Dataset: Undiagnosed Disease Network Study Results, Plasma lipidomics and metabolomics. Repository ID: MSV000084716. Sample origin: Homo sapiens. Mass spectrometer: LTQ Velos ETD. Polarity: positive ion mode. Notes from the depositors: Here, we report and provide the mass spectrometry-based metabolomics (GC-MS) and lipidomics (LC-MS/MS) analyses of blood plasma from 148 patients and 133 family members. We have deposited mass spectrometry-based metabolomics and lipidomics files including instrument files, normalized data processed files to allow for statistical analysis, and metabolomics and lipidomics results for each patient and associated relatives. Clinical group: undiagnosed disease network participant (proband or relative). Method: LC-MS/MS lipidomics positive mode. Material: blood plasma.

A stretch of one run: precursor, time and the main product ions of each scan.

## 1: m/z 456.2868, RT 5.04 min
strong (>30%): 369.3666 371.1307 410.2843 438.3983 439.2738
medium (5-30%): 270.2325 338.2468 341.2237 343.3440 345.3130 367.9026 374.0084 396.1311 397.1776 398.2732 399.0804 400.3423 403.1652 411.4244 412.8144 415.0601 418.0417 419.1621 420.1751 421.2366 430.8953 437.4174 440.0612

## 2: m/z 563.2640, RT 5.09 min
strong (>30%): 128.9541 183.0817 219.1734 503.2978 505.2820 544.4036 545.3571 563.2698
medium (5-30%): 97.9893 125.9111 147.0187 151.1397 163.1113 273.9098 344.0776 350.4228 391.0421 393.1403

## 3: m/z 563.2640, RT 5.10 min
strong (>30%): 503.1516 507.2353 544.4644 545.4532
medium (5-30%): 339.4154 416.1818 473.2772 481.1399 503.9633 505.1676 506.4290 527.3682 554.3260
weak (<5%): 219.2022 273.7572 402.2255 433.4908 443.0901 462.0815 477.7233 478.9225 479.5336 518.7845 519.9259 522.7389 526.2262 529.7502 546.3888

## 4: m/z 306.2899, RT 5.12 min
strong (>30%): 138.0992 207.1345 207.9026 221.0591 222.2157 236.2223 245.2435 260.2529 288.2939
medium (5-30%): 95.1177 122.1384 123.0862 125.1054 129.0825 142.0738 148.1081 190.0710 216.2307 218.0956 219.2456 225.0779 231.1902 241.9330 261.2388 264.3204 268.1384 270.1921 289.1727

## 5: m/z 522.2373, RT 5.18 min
strong (>30%): 347.2766 348.3463 449.1400 503.5396 504.4750
medium (5-30%): 265.3007 279.2847 280.2874 329.3433 330.4105 437.0960 458.5576 461.7359 466.3448 467.5215 468.4766 485.3835 486.3981 505.2732 513.2709
weak (<5%): 207.2493 249.1001 261.2229 357.2164 373.3991 439.8445 457.3889 464.3145

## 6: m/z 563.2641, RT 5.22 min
strong (>30%): 507.2617 544.6129 545.4958
medium (5-30%): 421.2957 475.6822 478.7898 481.1845 503.1709 504.2538 505.3032 506.2685 519.0502 521.2557 527.3502 546.4153 554.3043
weak (<5%): 223.1950 233.1371 288.1737 311.9769 393.2919 405.3049 407.2965 416.2753 449.4468 471.4955 514.3944 555.0367

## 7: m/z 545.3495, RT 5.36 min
strong (>30%): 527.5060
medium (5-30%): 295.2876 371.3439 391.2311 394.7745 401.4742 403.2136 414.4015 433.3678 451.5178 453.5371 455.3868 462.8270 471.2180 474.3147 478.7788 481.7261 485.2547 486.2359 487.2191 488.0364 500.6992 501.4320 503.3784 509.2739 513.3558 526.5286
weak (<5%): 499.1357

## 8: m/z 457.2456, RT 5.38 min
strong (>30%): 410.2686 411.2723 439.3573
medium (5-30%): 119.9828 128.9541 143.1686 164.9199 203.7672 237.2818 264.2527 278.8560 280.9828 312.3204 365.8331

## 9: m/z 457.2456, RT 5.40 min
strong (>30%): 410.3450 411.3481 439.3569
medium (5-30%): 233.2470 343.2607 357.3366 372.3063 397.1886 398.1939 399.2385 413.2577 421.2755 422.4077 429.4538 440.2477
weak (<5%): 205.1706 261.2208 305.1406 323.3679 329.2320 338.8377 370.4116 371.6755 374.8139 385.3529 415.3161 425.2210 449.0914

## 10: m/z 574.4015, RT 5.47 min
strong (>30%): 375.1720 431.2344
medium (5-30%): 128.9536 164.9206 184.0733 253.2470 303.7478 347.3530 354.1704 387.7924 388.0361 401.6880 443.8670 487.2982
weak (<5%): 385.7301 438.7053 456.0734 471.1364

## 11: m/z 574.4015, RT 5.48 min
strong (>30%): 487.2870 557.3753
medium (5-30%): 431.2309 489.2178 492.1211 493.1163 514.3469 515.2701 516.3641 555.3316 556.3806
weak (<5%): 252.2464 293.2209 327.1938 335.3918 375.3020 401.3479 402.1515 455.6593 459.0735 511.5543 517.2141 518.3327 530.0346 532.7744 538.5955 539.3679 542.4619

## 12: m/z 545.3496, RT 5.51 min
strong (>30%): 527.4078
medium (5-30%): 201.1942 290.0933 323.1818 339.0808 359.2749 375.0032 386.2545 401.3089 403.2733 405.2247 432.0566 455.4588 461.3437 463.4994 469.1953 485.3526 487.1027 489.1722 491.4292 503.0049 509.4717 513.3960 519.0592 526.2554 528.2130
weak (<5%): 143.1271 377.2249

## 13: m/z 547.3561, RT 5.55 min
strong (>30%): 487.1756 528.8724 529.5055 530.3467
medium (5-30%): 308.2904 323.2105 361.3712 362.3776 404.3582 429.3442 435.3758 461.5606 462.3976 465.2214 488.4606 489.3264 490.2154 503.2304 505.3181 509.1311 511.3531 515.2831 521.1821 533.1142
weak (<5%): 306.7668 357.1794 472.2871 493.5191

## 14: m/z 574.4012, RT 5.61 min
strong (>30%): 375.1718 431.2344
medium (5-30%): 128.9536 144.9760 164.9212 166.0299 184.0743 203.1739 211.1702 335.9014 351.1563 371.1610 377.1979 434.8172 487.2979 555.3261
weak (<5%): 107.0004 153.1991 162.0904 162.0987 173.9972 459.8742

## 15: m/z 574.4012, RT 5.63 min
strong (>30%): 487.2832 556.3749
medium (5-30%): 431.1873 471.1065 489.0721 492.2709 493.2017 514.5151 515.9575 517.1118 531.1378 555.3833 557.3409 565.3659
weak (<5%): 281.0812 299.1977 335.2270 375.1101 434.1935 477.2494 485.3957 489.9631 501.2705 502.8248 528.2404 530.0258 538.3238 543.3968

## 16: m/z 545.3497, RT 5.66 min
strong (>30%): 485.0638 527.3547
medium (5-30%): 184.1721 203.1276 262.1367 307.2547 319.1946 357.1801 373.1902 397.3620 413.3248 429.2266 431.3616 442.9038 460.3908 461.4889 487.3148 488.3951 489.1234 499.3783 500.8284 501.7992 508.3257 509.3340 513.4101 514.1846 526.6658 528.1685

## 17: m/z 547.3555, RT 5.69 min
strong (>30%): 528.4611 529.3610 530.2745
medium (5-30%): 287.3408 305.1488 323.1354 368.8749 371.1830 405.1938 455.3812 462.7542 464.9791 466.0319 487.1923 488.1642 488.9695 489.9628 511.2656 512.1924 515.3473 538.5269
weak (<5%): 307.1141 325.1534 403.3829 421.0877 504.2075 530.9382 536.1111

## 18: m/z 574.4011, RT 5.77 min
strong (>30%): 487.2638
medium (5-30%): 431.3331 489.0926 515.2058 516.2094 517.2274 555.4543 556.5056 557.4882
weak (<5%): 335.3150 375.2597 377.2382 416.1163 458.7368 471.2703 490.3229 493.1623 511.2593 512.0065 513.2761 514.2332 524.7960 530.3112 538.5408 539.3611 542.4124

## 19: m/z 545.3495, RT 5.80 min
strong (>30%): 517.6190 526.3942 527.4456
medium (5-30%): 184.1815 186.1734 187.2005 195.2275 292.1824 293.2361 332.3580 371.2994 372.3803 373.4145 388.2529 412.4262 429.2767 429.9768 433.4009 451.2247 460.3146 470.9051 485.4293 487.0888 489.4413 502.3042 509.4713 513.3887 528.4934

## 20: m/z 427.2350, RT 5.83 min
strong (>30%): 269.2602 345.1757 368.9681 408.6638 409.3538
medium (5-30%): 129.1317 185.2285 263.2935 283.2256 287.2722 291.3593 305.1317 311.2393 315.2909 343.4143 367.3242 369.9301 385.0823 391.2422 395.1093 418.3998
weak (<5%): 145.0287 241.0443 251.2498 353.2968 381.4168 392.3954 410.1914

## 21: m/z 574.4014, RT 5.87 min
strong (>30%): 375.1717 431.2346
medium (5-30%): 319.1092 377.1989 487.2973
weak (<5%): 95.0337 192.9365 196.0593 196.9549 226.8049 233.9419 248.9649 279.0295 395.2069 410.8499 449.6690 457.8139 554.3284 556.3354

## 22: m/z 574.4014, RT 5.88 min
strong (>30%): 487.2285
medium (5-30%): 431.2244 451.4439 452.3971 555.5482 556.5251 557.3775
weak (<5%): 375.2168 377.1382 420.4741 456.3056 493.2936 511.2614 514.1091 515.2831 516.4595 517.1334 541.4314

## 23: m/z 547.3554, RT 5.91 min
strong (>30%): 128.9525 133.0851 187.0060 201.9115 202.1138 210.1011 262.2537 313.2817 323.1519 446.8322 455.1914 519.6665 528.5197 536.2151

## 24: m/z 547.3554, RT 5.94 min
strong (>30%): 487.1869 528.7466 529.4280 530.3785 538.4381 547.3511
medium (5-30%): 262.2258 280.3090 305.2176 317.3251 323.1715 403.2295 455.1877 462.4206 475.3323 488.4046 489.2969 503.2611 505.3554 511.3667 515.3698 539.4325
weak (<5%): 359.4063 362.2861 406.1654 464.1183 502.4973 519.6143

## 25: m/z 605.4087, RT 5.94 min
strong (>30%): 122.0493 128.9540 164.9204 282.9179 298.2255 502.5302 545.3399 547.3308 586.5898
medium (5-30%): 93.9354 99.9507 121.8563 190.1091 218.2170

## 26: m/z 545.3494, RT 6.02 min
strong (>30%): 304.9991 451.1900 463.1668 471.1538 487.2851 509.6705 517.2463 525.2700 526.2886 527.4836
medium (5-30%): 167.9880 371.9672 415.4055 429.1912 459.5184 485.1806 528.1192

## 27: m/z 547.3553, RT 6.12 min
strong (>30%): 487.3852 488.4595 528.6557 529.4850 530.3982 547.3475
medium (5-30%): 245.1474 262.2688 281.1939 397.2222 405.4988 431.5231 432.3252 435.3751 464.7857 485.0938 486.3424 489.4305 511.4931 515.4460 516.6916
weak (<5%): 335.4023 347.4156 361.4373 391.2407 393.3380 509.3354 533.2817

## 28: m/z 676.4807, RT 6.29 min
strong (>30%): 618.3980
medium (5-30%): 591.2359 594.2523 595.3571 616.0572 617.5238 621.2848 659.4907
weak (<5%): 531.2963 557.6215 573.1822 579.4837 620.2666 625.2908 632.6404 633.4324 640.3516 658.4446

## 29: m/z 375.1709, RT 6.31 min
strong (>30%): 319.1439 357.3148
medium (5-30%): 263.1674 277.3363 315.1419
weak (<5%): 231.2221 259.3031 261.2215 270.2847 291.3176 320.2482 329.3708 331.2188 339.3214 347.3312

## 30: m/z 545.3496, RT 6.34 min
strong (>30%): 184.0731
medium (5-30%): 104.1080 185.0768 191.0489 264.1883 307.7760 307.9788 359.3655 466.2617 545.3517
weak (<5%): 102.8639 467.1334 467.1510

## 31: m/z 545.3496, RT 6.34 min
strong (>30%): 184.1094 527.3842
medium (5-30%): 185.0786 483.4180 485.2705 487.2772 503.3452 509.4189 513.4351 517.4598 526.5067 536.2547
weak (<5%): 219.1502 233.2416 265.2567 290.9581 385.1470 430.3407 447.3439 459.9525 462.7921 472.2697 484.2096 486.0322 500.9730 502.0325 528.4432 537.0027

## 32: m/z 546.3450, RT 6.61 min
strong (>30%): 184.0136 185.0223 527.3376 528.3075
medium (5-30%): 186.0154 529.3049
weak (<5%): 526.3347

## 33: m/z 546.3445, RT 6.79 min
strong (>30%): 104.1068 184.0732 185.0770
medium (5-30%): 105.1101 186.0776 528.3351 546.3459
weak (<5%): 167.9799 185.9907 485.2027 503.2158

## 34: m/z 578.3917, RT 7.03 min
strong (>30%): 520.3571
medium (5-30%): 355.3087 559.5406 560.5320
weak (<5%): 147.1781 279.3156 541.6030 546.3272 561.3932

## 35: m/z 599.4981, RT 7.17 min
strong (>30%): 273.1487 319.2664 375.1693 514.3297 517.3359 538.2883 567.4796 581.3817
medium (5-30%): 274.0992 299.1975 318.2899 349.0621 385.2216 393.1950 475.2893 512.4207 515.2355 518.2708 537.2257 539.3793 541.4271 542.7057 554.2166 555.5164 563.4310 570.2764 580.5376 582.4850

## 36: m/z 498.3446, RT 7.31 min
strong (>30%): 184.0467 185.0619 479.3639 480.3408
medium (5-30%): 186.0659
weak (<5%): 478.3567

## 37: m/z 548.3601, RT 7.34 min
strong (>30%): 530.3933
medium (5-30%): 184.0781 185.0685 529.4052
weak (<5%): 186.0594 528.4331

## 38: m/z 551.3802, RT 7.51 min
strong (>30%): 146.9818 346.3333 492.3074
medium (5-30%): 368.3149 551.3815
weak (<5%): 491.3002

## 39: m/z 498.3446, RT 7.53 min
strong (>30%): 104.1068 184.0733 185.0770
medium (5-30%): 105.1101 186.0777 480.3355 498.3460
weak (<5%): 315.2796 479.3322

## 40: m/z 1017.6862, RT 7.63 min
strong (>30%): 184.0733
medium (5-30%): 104.1068 496.3397 522.3554
weak (<5%): 124.9997 478.3289

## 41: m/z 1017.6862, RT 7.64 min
strong (>30%): 496.2755 522.3073 625.4066
medium (5-30%): 478.2722 504.3198 510.3162 536.3945 679.3599
weak (<5%): 520.3525 521.4225

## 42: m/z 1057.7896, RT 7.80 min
strong (>30%): 104.1068 184.0733 529.3995
medium (5-30%): 511.3889
weak (<5%): 124.9999 258.1101 346.3336

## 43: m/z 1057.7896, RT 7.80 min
strong (>30%): 529.3633 632.4789
medium (5-30%): 511.3159 543.3942
weak (<5%): 528.6104 530.2969

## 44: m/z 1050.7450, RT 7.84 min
strong (>30%): 104.1068 184.0732 522.3552 529.3992
medium (5-30%): 504.3447 511.3885
weak (<5%): 124.9997 258.1096

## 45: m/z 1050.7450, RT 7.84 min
strong (>30%): 522.3361 529.3880 625.4709 632.4614
medium (5-30%): 504.3645 511.3640 536.3802 543.3796
weak (<5%): 528.5898 991.7186

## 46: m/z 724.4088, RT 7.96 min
strong (>30%): 581.2416 637.3036
medium (5-30%): 525.1760
weak (<5%): 98.9454 104.0495 148.8251 159.8686 343.3328 465.8434 469.0883 504.8742 529.1008 661.9211 692.4577

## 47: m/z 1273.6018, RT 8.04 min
strong (>30%): 581.2424
medium (5-30%): 393.0850 469.1050 525.1795 637.3051
weak (<5%): 110.0692 131.9833 216.8171 289.8006 297.8925 325.9694 337.1679 355.3997 412.6538 483.3803 616.2646 706.0388 805.3039 837.6787 886.8753 924.0845 1200.2897 1238.0638

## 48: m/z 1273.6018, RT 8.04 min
strong (>30%): 581.2210 637.2747
medium (5-30%): 525.1802
weak (<5%): 469.0957

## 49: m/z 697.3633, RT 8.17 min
strong (>30%): 637.3730
medium (5-30%): 605.2475 615.2883 636.3336 638.3450 639.5234 652.9717 659.4013 665.5270 678.1830 679.4371 680.6065 688.9109
weak (<5%): 503.5202 547.6379 550.4429 559.5477 579.5399 597.3788 600.0094 601.3445 612.1228 612.8550 634.3806 648.5350 655.3110 660.4813 675.0287

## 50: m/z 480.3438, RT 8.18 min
strong (>30%): 104.0541 240.0305 462.2467 480.3412
medium (5-30%): 124.9539 180.9950 183.9757 339.2264 421.3120
weak (<5%): 419.2435 420.3670 437.2553 461.3657 463.2574

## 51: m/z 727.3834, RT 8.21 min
strong (>30%): 613.2679 669.3311
medium (5-30%): 313.1190 369.1822 525.1570 557.2050
weak (<5%): 100.1318 137.0815 148.0336 224.2577 253.1786 268.9219 315.2889 465.8058 535.9285
